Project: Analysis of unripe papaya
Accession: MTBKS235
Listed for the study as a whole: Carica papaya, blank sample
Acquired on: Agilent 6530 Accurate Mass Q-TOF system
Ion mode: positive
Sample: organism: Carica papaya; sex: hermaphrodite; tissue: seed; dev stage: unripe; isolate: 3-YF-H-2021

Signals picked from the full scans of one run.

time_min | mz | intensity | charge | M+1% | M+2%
2.36 | 172.095 | 1.6e3 | - | - | -
2.36 | 246.989 | 1.4e3 | - | - | -
2.37 | 172.059 | 1.7e3 | - | - | -
2.37 | 325.114 | 1.7e3 | - | - | -
2.37 | 367.162 | 1.2e3 | - | - | -
2.37 | 285.072 | 1.2e3 | - | - | -
2.38 | 229.020 | 1.4e3 | - | - | -
2.38 | 499.111 | 1.2e3 | - | - | -
2.38 | 162.074 | 2.3e3 | - | - | -
2.38 | 323.970 | 2.1e3 | - | - | -
2.38 | 388.109 | 1.5e3 | - | - | -
2.38 | 218.032 | 1.3e3 | - | - | -
2.39 | 324.969 | 2.2e3 | - | - | -
2.39 | 390.988 | 1.4e3 | - | - | -
2.39 | 224.009 | 1.2e3 | - | - | -
2.39 | 319.969 | 1.5e3 | - | - | -
2.39 | 383.163 | 1.2e3 | - | - | -
2.39 | 154.504 | 1.2e3 | - | - | -
2.40 | 404.974 | 2.1e3 | - | - | -
2.40 | 369.009 | 1.6e3 | - | - | -
2.40 | 146.515 | 1.3e3 | - | - | -
2.40 | 180.085 | 3.3e3 | - | - | -
2.40 | 101.015 | 2.8e3 | - | - | -
2.40 | 131.047 | 2.4e3 | - | - | -
2.40 | 110.993 | 1.3e3 | - | - | -
2.40 | 270.969 | 1.2e3 | - | - | -
2.40 | 277.100 | 2.0e3 | - | - | -
2.40 | 286.919 | 1.8e3 | - | - | -
2.41 | 254.967 | 3.8e3 | 1 | 25 | -
2.41 | 263.013 | 1.7e3 | - | - | -
2.41 | 100.008 | 3.7e3 | - | - | -
2.41 | 146.089 | 2.7e3 | - | - | -
2.41 | 471.079 | 1.6e3 | - | - | -
2.41 | 317.967 | 1.5e3 | - | - | -
2.41 | 389.992 | 1.2e3 | - | - | -
2.42 | 426.040 | 3.2e3 | - | - | -
2.42 | 217.118 | 1.3e3 | - | - | -
2.43 | 201.127 | 1.5e3 | - | - | -
2.43 | 113.963 | 2.9e3 | - | - | -
2.43 | 246.987 | 1.5e3 | - | - | -
2.43 | 278.112 | 1.3e3 | - | - | -
2.43 | 95.002 | 1.2e3 | - | - | -
2.43 | 229.018 | 1.2e3 | - | - | -
2.44 | 250.043 | 1.8e3 | - | - | -
2.44 | 230.997 | 2.4e3 | - | - | -
2.44 | 231.986 | 1.9e3 | - | - | -
2.44 | 337.153 | 1.7e3 | - | - | -
2.44 | 129.016 | 1.7e3 | - | - | -
2.45 | 89.023 | 2.4e3 | - | - | -
2.45 | 273.007 | 2.0e3 | - | - | -
2.45 | 317.969 | 1.3e3 | - | - | -
2.45 | 325.107 | 1.3e3 | - | - | -
2.45 | 124.012 | 1.8e3 | - | - | -
2.45 | 233.106 | 1.7e3 | - | - | -
2.45 | 296.121 | 1.2e3 | - | - | -
2.45 | 123.511 | 2.1e3 | - | - | -
2.46 | 404.968 | 2.0e3 | - | - | -
2.46 | 169.035 | 2.2e3 | - | - | -
2.46 | 277.098 | 2.0e3 | - | - | -
2.46 | 126.041 | 2.0e3 | - | - | -
2.46 | 319.967 | 1.4e3 | - | - | -
2.46 | 139.979 | 1.2e3 | - | - | -
2.47 | 86.995 | 1.3e3 | - | - | -
2.47 | 201.131 | 1.6e3 | - | - | -
2.47 | 389.985 | 1.2e3 | - | - | -
2.48 | 254.968 | 3.9e3 | - | - | -
2.48 | 107.996 | 1.6e3 | - | - | -
2.48 | 139.056 | 1.4e3 | - | - | -
2.48 | 427.038 | 2.3e3 | - | - | -
2.48 | 237.966 | 1.6e3 | - | - | -
2.48 | 320.977 | 1.2e3 | - | - | -
2.48 | 310.130 | 3.0e3 | - | - | -
2.48 | 294.118 | 2.6e3 | - | - | -
2.48 | 239.975 | 1.5e3 | - | - | -
2.48 | 143.033 | 1.5e3 | - | - | -
2.48 | 229.021 | 1.4e3 | - | - | -
2.48 | 116.032 | 1.3e3 | - | - | -
2.49 | 294.113 | 2.7e3 | - | - | -
2.49 | 131.049 | 2.5e3 | - | - | -
2.49 | 146.087 | 2.1e3 | - | - | -
2.49 | 231.992 | 2.0e3 | - | - | -
2.49 | 224.008 | 1.8e3 | - | - | -
2.49 | 147.172 | 1.6e3 | - | - | -
2.49 | 294.019 | 1.5e3 | - | - | -
2.49 | 228.051 | 1.2e3 | - | - | -
2.49 | 157.006 | 1.8e3 | - | - | -
2.49 | 187.107 | 1.3e3 | - | - | -
2.49 | 155.013 | 1.2e3 | - | - | -
2.50 | 71.013 | 1.4e3 | - | - | -
2.50 | 286.920 | 1.6e3 | - | - | -
2.50 | 278.117 | 1.2e3 | - | - | -
2.50 | 232.537 | 1.7e3 | - | - | -
2.50 | 323.973 | 1.5e3 | - | - | -
2.50 | 248.098 | 1.3e3 | - | - | -
2.50 | 325.111 | 1.2e3 | - | - | -
2.50 | 252.107 | 1.2e3 | - | - | -
2.51 | 226.069 | 2.6e3 | - | - | -
2.51 | 231.987 | 2.1e3 | - | - | -
2.51 | 250.123 | 2.0e3 | - | - | -
2.51 | 276.104 | 2.0e3 | - | - | -
2.51 | 337.062 | 2.9e3 | - | - | -
2.51 | 215.039 | 2.0e3 | - | - | -
2.51 | 86.992 | 1.7e3 | - | - | -
2.51 | 143.037 | 1.3e3 | - | - | -
2.52 | 314.087 | 1.8e3 | - | - | -
2.52 | 167.973 | 1.2e3 | - | - | -
2.52 | 224.107 | 1.9e3 | - | - | -
2.52 | 323.966 | 1.6e3 | - | - | -
2.52 | 448.090 | 1.4e3 | - | - | -
2.52 | 158.979 | 1.3e3 | - | - | -
2.52 | 94.999 | 1.2e3 | - | - | -
2.53 | 206.065 | 2.9e3 | - | - | -
2.53 | 247.126 | 2.7e3 | - | - | -
2.53 | 294.108 | 2.3e3 | - | - | -
2.53 | 172.094 | 2.2e3 | - | - | -
2.53 | 395.160 | 2.1e3 | - | - | -
2.53 | 199.022 | 1.2e3 | - | - | -
2.54 | 204.998 | 1.2e3 | - | - | -
2.54 | 189.120 | 3.6e3 | - | - | -
2.54 | 277.102 | 1.4e3 | - | - | -
2.55 | 198.095 | 2.6e3 | - | - | -
2.55 | 310.122 | 2.3e3 | 1 | 26 | -
2.55 | 158.971 | 2.0e3 | - | - | -
2.55 | 276.099 | 2.0e3 | - | - | -
2.55 | 200.025 | 1.2e3 | - | - | -
2.55 | 224.546 | 1.2e3 | - | - | -
2.56 | 337.157 | 2.1e3 | - | - | -
2.56 | 314.091 | 1.6e3 | - | - | -
2.56 | 218.136 | 3.2e3 | 1 | 22 | -
2.56 | 155.080 | 1.8e3 | - | - | -
2.57 | 168.051 | 1.6e3 | - | - | -
2.57 | 114.054 | 1.4e3 | - | - | -
2.57 | 206.065 | 2.9e3 | - | - | -
2.57 | 82.014 | 1.6e3 | - | - | -
2.57 | 111.004 | 1.3e3 | - | - | -
2.57 | 127.032 | 3.1e3 | - | - | -
2.57 | 158.000 | 1.6e3 | - | - | -
2.58 | 204.997 | 1.4e3 | - | - | -
2.58 | 152.025 | 2.9e3 | - | - | -
2.59 | 112.007 | 1.3e3 | - | - | -
2.59 | 142.047 | 1.2e3 | - | - | -
2.59 | 189.038 | 1.4e3 | - | - | -
2.59 | 126.040 | 1.3e3 | - | - | -
2.60 | 307.581 | 1.5e3 | - | - | -
2.60 | 130.964 | 1.6e3 | - | - | -
2.60 | 337.061 | 1.4e3 | - | - | -
2.61 | 314.100 | 1.7e3 | - | - | -
2.61 | 248.093 | 1.3e3 | - | - | -
2.61 | 154.010 | 1.2e3 | - | - | -
2.62 | 233.108 | 1.2e3 | - | - | -
2.64 | 166.067 | 1.8e3 | - | - | -
2.64 | 169.041 | 1.5e3 | - | - | -
2.64 | 206.066 | 2.8e3 | - | - | -
2.64 | 204.002 | 1.2e3 | - | - | -
2.65 | 388.108 | 1.2e3 | - | - | -
2.65 | 216.120 | 1.3e3 | - | - | -
2.65 | 182.984 | 1.3e3 | - | - | -
2.66 | 276.098 | 1.7e3 | - | - | -
2.66 | 224.099 | 1.2e3 | - | - | -
2.66 | 178.053 | 1.7e3 | - | - | -
2.66 | 148.071 | 1.5e3 | - | - | -
2.67 | 128.951 | 1.8e3 | - | - | -
2.67 | 251.064 | 1.3e3 | - | - | -
2.67 | 151.034 | 3.6e3 | - | - | -
2.67 | 274.222 | 2.2e3 | - | - | -
2.67 | 165.527 | 1.2e3 | - | - | -
2.67 | 289.137 | 1.2e3 | - | - | -
2.67 | 310.115 | 1.2e3 | - | - | -
2.68 | 276.095 | 2.0e3 | - | - | -
2.68 | 263.084 | 1.2e3 | - | - | -
2.69 | 202.176 | 1.8e3 | - | - | -
2.69 | 178.049 | 1.4e3 | - | - | -
2.69 | 188.091 | 1.2e3 | - | - | -
2.69 | 143.000 | 1.4e3 | - | - | -
2.70 | 139.054 | 1.3e3 | - | - | -
2.70 | 208.061 | 1.3e3 | - | - | -
2.70 | 247.126 | 2.2e3 | - | - | -
2.71 | 229.974 | 2.1e3 | - | - | -
2.72 | 470.139 | 1.5e3 | - | - | -
2.72 | 96.961 | 1.4e3 | - | - | -
2.72 | 140.951 | 1.2e3 | - | - | -
2.72 | 151.949 | 1.2e3 | - | - | -
2.73 | 130.966 | 1.4e3 | - | - | -
2.73 | 122.963 | 1.8e3 | - | - | -
2.73 | 143.005 | 1.6e3 | - | - | -
2.74 | 152.033 | 1.5e3 | - | - | -
2.74 | 313.113 | 3.3e3 | - | - | -
2.74 | 125.985 | 2.4e3 | - | - | -
2.74 | 152.042 | 2.2e3 | - | - | -
2.74 | 112.006 | 1.8e3 | - | - | -
2.75 | 188.089 | 1.2e3 | - | - | -
2.76 | 97.968 | 3.1e3 | - | - | -
2.76 | 251.067 | 1.3e3 | - | - | -
2.76 | 175.975 | 1.2e3 | - | - | -
2.77 | 158.000 | 1.8e3 | - | - | -
2.77 | 172.974 | 1.3e3 | - | - | -
2.77 | 289.137 | 1.8e3 | - | - | -
2.77 | 147.023 | 1.2e3 | - | - | -
2.78 | 84.959 | 2.2e3 | - | - | -
2.78 | 151.948 | 1.3e3 | - | - | -
2.78 | 149.952 | 2.3e3 | - | - | -
2.79 | 158.152 | 1.6e3 | - | - | -
2.79 | 188.092 | 1.3e3 | - | - | -
2.79 | 337.157 | 2.6e3 | - | - | -
2.80 | 182.981 | 1.5e3 | - | - | -
2.80 | 313.110 | 2.4e3 | - | - | -
2.80 | 175.108 | 1.8e3 | - | - | -
2.80 | 104.053 | 1.4e3 | - | - | -
2.81 | 280.133 | 1.3e3 | - | - | -
2.82 | 168.049 | 3.4e3 | - | - | -
2.82 | 307.082 | 1.6e3 | - | - | -
2.82 | 256.026 | 1.6e3 | - | - | -
2.82 | 409.180 | 3.6e3 | 1 | 22 | -
2.83 | 151.041 | 3.1e3 | - | - | -
2.83 | 153.032 | 1.2e3 | - | - | -
2.84 | 180.084 | 1.6e3 | - | - | -
2.84 | 349.024 | 1.2e3 | - | - | -
2.86 | 111.008 | 3.3e3 | - | - | -
2.87 | 300.116 | 3.6e3 | 1 | 22 | -
2.87 | 212.006 | 2.1e3 | - | - | -
2.87 | 204.015 | 2.1e3 | - | - | -
2.87 | 291.954 | 1.4e3 | - | - | -
2.87 | 407.028 | 3.0e3 | - | - | -
2.87 | 261.009 | 2.6e3 | - | - | -
2.87 | 296.110 | 2.5e3 | - | - | -
2.87 | 438.977 | 1.7e3 | - | - | -
2.87 | 244.078 | 1.5e3 | - | - | -
2.87 | 409.023 | 1.2e3 | - | - | -
2.87 | 273.044 | 1.2e3 | - | - | -
2.88 | 215.016 | 1.3e3 | - | - | -
2.88 | 287.978 | 3.6e3 | - | - | -
2.88 | 437.970 | 2.3e3 | - | - | -
2.88 | 230.986 | 2.0e3 | - | - | -
2.88 | 312.973 | 1.2e3 | - | - | -
2.89 | 256.029 | 3.3e3 | - | - | -
2.89 | 128.025 | 1.3e3 | - | - | -
2.89 | 157.011 | 3.8e3 | - | - | -
2.90 | 230.155 | 2.5e3 | - | - | -
2.90 | 160.105 | 1.9e3 | - | - | -
2.90 | 291.949 | 1.8e3 | - | - | -
2.91 | 408.194 | 3.4e3 | - | - | -
2.91 | 246.142 | 1.8e3 | - | - | -
2.91 | 379.168 | 1.6e3 | - | - | -
2.91 | 375.995 | 1.3e3 | - | - | -
2.92 | 219.133 | 3.5e3 | - | - | -
2.92 | 239.050 | 3.2e3 | - | - | -
2.92 | 200.050 | 2.0e3 | - | - | -
2.93 | 132.052 | 3.3e3 | - | - | -
2.93 | 128.032 | 1.2e3 | - | - | -
2.94 | 262.022 | 1.7e3 | - | - | -
2.94 | 138.046 | 1.4e3 | - | - | -
2.94 | 415.064 | 1.4e3 | - | - | -
2.94 | 351.149 | 3.0e3 | 1 | 34 | -
2.94 | 129.009 | 2.4e3 | - | - | -
2.94 | 431.173 | 2.0e3 | - | - | -
2.94 | 297.019 | 2.0e3 | - | - | -
2.94 | 167.986 | 1.5e3 | - | - | -
2.94 | 161.055 | 1.3e3 | - | - | -
2.95 | 214.122 | 3.4e3 | - | - | -
2.95 | 204.129 | 2.8e3 | - | - | -
2.95 | 134.072 | 2.7e3 | - | - | -
2.95 | 270.558 | 1.4e3 | - | - | -
2.95 | 124.027 | 1.3e3 | - | - | -
2.95 | 434.170 | 1.2e3 | - | - | -
2.95 | 247.112 | 3.4e3 | - | - | -
2.95 | 322.080 | 3.2e3 | - | - | -
2.95 | 116.063 | 1.8e3 | - | - | -
2.95 | 161.537 | 1.6e3 | - | - | -
2.95 | 207.068 | 1.2e3 | - | - | -
2.96 | 205.103 | 2.2e3 | - | - | -
2.96 | 198.055 | 2.2e3 | - | - | -
2.96 | 162.060 | 1.7e3 | - | - | -
2.96 | 165.144 | 1.4e3 | - | - | -
2.96 | 170.037 | 1.4e3 | - | - | -
2.96 | 367.138 | 1.4e3 | - | - | -
2.97 | 258.133 | 3.7e3 | - | - | -
2.97 | 408.192 | 2.4e3 | - | - | -
2.97 | 351.172 | 2.1e3 | - | - | -
2.97 | 206.100 | 2.0e3 | - | - | -
2.97 | 278.145 | 2.0e3 | - | - | -
2.97 | 175.109 | 1.8e3 | - | - | -
2.97 | 161.068 | 1.3e3 | - | - | -
2.97 | 116.059 | 1.4e3 | - | - | -
2.97 | 112.000 | 1.3e3 | - | - | -
2.98 | 189.121 | 3.2e3 | - | - | -
2.98 | 261.104 | 1.5e3 | - | - | -
2.99 | 534.086 | 1.2e3 | - | - | -
2.99 | 309.128 | 1.4e3 | - | - | -
2.99 | 135.040 | 1.3e3 | - | - | -
3.00 | 200.071 | 1.8e3 | - | - | -
3.00 | 175.023 | 1.5e3 | - | - | -
3.00 | 214.002 | 1.3e3 | - | - | -
3.01 | 288.198 | 2.4e3 | - | - | -
3.01 | 175.107 | 1.7e3 | - | - | -
3.02 | 291.116 | 2.7e3 | - | - | -
3.02 | 186.074 | 2.3e3 | - | - | -
3.03 | 129.019 | 1.8e3 | - | - | -
3.04 | 175.020 | 1.5e3 | - | - | -
3.04 | 138.053 | 1.8e3 | - | - | -
3.04 | 182.980 | 1.2e3 | - | - | -
3.05 | 145.051 | 1.4e3 | - | - | -
3.07 | 144.064 | 2.2e3 | - | - | -
3.07 | 156.137 | 3.1e3 | - | - | -
3.09 | 152.037 | 1.4e3 | - | - | -
3.09 | 230.154 | 2.6e3 | - | - | -
3.09 | 203.000 | 2.1e3 | - | - | -
3.09 | 210.146 | 1.9e3 | - | - | -
3.11 | 158.001 | 1.5e3 | - | - | -
3.16 | 143.000 | 2.1e3 | - | - | -
3.16 | 111.009 | 1.9e3 | - | - | -
3.17 | 343.177 | 2.0e3 | - | - | -
3.17 | 180.085 | 1.8e3 | - | - | -
3.17 | 152.037 | 1.4e3 | - | - | -
3.19 | 130.081 | 1.5e3 | - | - | -
3.19 | 112.005 | 1.8e3 | - | - | -
3.19 | 128.951 | 1.3e3 | - | - | -
3.20 | 343.167 | 1.8e3 | - | - | -
3.20 | 140.953 | 1.3e3 | - | - | -
3.21 | 217.116 | 2.6e3 | - | - | -
3.21 | 538.122 | 1.2e3 | - | - | -
3.21 | 151.094 | 2.5e3 | - | - | -
3.23 | 203.137 | 2.6e3 | - | - | -
3.25 | 133.197 | 1.2e3 | - | - | -
3.26 | 200.075 | 1.8e3 | - | - | -
3.26 | 202.998 | 1.2e3 | - | - | -
3.27 | 182.028 | 3.4e3 | - | - | -
3.27 | 189.122 | 1.6e3 | - | - | -
3.27 | 156.981 | 1.4e3 | - | - | -
3.27 | 153.038 | 1.2e3 | - | - | -
3.28 | 133.062 | 1.6e3 | - | - | -
3.29 | 113.965 | 1.2e3 | - | - | -
3.30 | 152.033 | 1.6e3 | - | - | -
3.31 | 182.980 | 1.5e3 | - | - | -
3.32 | 276.146 | 2.0e3 | - | - | -
3.33 | 229.162 | 2.9e3 | - | - | -
3.34 | 348.130 | 1.5e3 | - | - | -
3.34 | 130.082 | 1.2e3 | - | - | -
3.35 | 153.949 | 1.3e3 | - | - | -
3.35 | 143.000 | 1.9e3 | - | - | -
3.35 | 128.952 | 1.2e3 | - | - | -
3.37 | 145.049 | 1.5e3 | - | - | -
3.38 | 365.190 | 1.3e3 | - | - | -
3.38 | 182.980 | 1.5e3 | - | - | -
3.38 | 153.035 | 1.5e3 | - | - | -
3.40 | 152.037 | 1.2e3 | - | - | -
3.42 | 261.144 | 2.2e3 | - | - | -
3.42 | 182.975 | 1.4e3 | - | - | -
3.44 | 203.000 | 2.0e3 | - | - | -
3.47 | 143.001 | 2.3e3 | - | - | -
3.48 | 146.080 | 3.1e3 | - | - | -
3.48 | 129.020 | 1.5e3 | - | - | -
3.48 | 152.035 | 1.2e3 | - | - | -
3.49 | 128.025 | 1.3e3 | - | - | -
3.50 | 215.140 | 1.4e3 | - | - | -
3.52 | 168.049 | 3.0e3 | - | - | -
3.52 | 202.998 | 1.6e3 | - | - | -
3.52 | 86.060 | 1.2e3 | - | - | -
3.53 | 309.099 | 2.2e3 | - | - | -
3.53 | 282.117 | 1.6e3 | - | - | -
3.54 | 215.136 | 1.7e3 | - | - | -
3.54 | 355.084 | 2.2e3 | - | - | -
3.55 | 133.066 | 1.2e3 | - | - | -
3.55 | 163.034 | 2.1e3 | - | - | -
3.56 | 147.075 | 2.1e3 | - | - | -
3.57 | 180.084 | 1.4e3 | - | - | -
3.57 | 146.039 | 1.4e3 | - | - | -
3.57 | 269.100 | 1.4e3 | - | - | -
3.57 | 182.976 | 1.4e3 | - | - | -
3.58 | 309.095 | 2.5e3 | - | - | -
3.58 | 129.019 | 1.2e3 | - | - | -
3.59 | 203.136 | 1.9e3 | - | - | -
3.59 | 158.002 | 1.5e3 | - | - | -
3.64 | 158.000 | 2.1e3 | - | - | -
3.66 | 189.121 | 1.7e3 | - | - | -
3.69 | 223.987 | 1.2e3 | - | - | -
3.69 | 128.951 | 1.6e3 | - | - | -
3.70 | 152.034 | 1.3e3 | - | - | -
3.70 | 182.978 | 1.6e3 | - | - | -
3.71 | 130.965 | 1.9e3 | - | - | -
3.72 | 128.023 | 1.2e3 | - | - | -
3.74 | 153.030 | 1.2e3 | - | - | -
3.76 | 147.075 | 1.9e3 | - | - | -
3.76 | 182.978 | 1.6e3 | - | - | -
3.77 | 202.998 | 1.7e3 | - | - | -
3.78 | 171.027 | 2.7e3 | - | - | -
3.79 | 143.000 | 2.2e3 | - | - | -
3.82 | 129.021 | 1.5e3 | - | - | -
3.85 | 271.134 | 2.9e3 | - | - | -
3.85 | 252.121 | 3.5e3 | - | - | -
3.86 | 140.951 | 1.2e3 | - | - | -
3.86 | 360.133 | 1.2e3 | - | - | -
3.87 | 272.178 | 1.3e3 | - | - | -
3.89 | 223.984 | 1.3e3 | - | - | -
3.91 | 84.044 | 2.5e3 | - | - | -
3.91 | 122.963 | 2.1e3 | - | - | -
3.92 | 223.986 | 1.2e3 | - | - | -
3.93 | 147.074 | 1.4e3 | - | - | -
3.94 | 142.999 | 2.1e3 | - | - | -
3.94 | 202.999 | 1.4e3 | - | - | -
3.96 | 143.001 | 2.2e3 | - | - | -
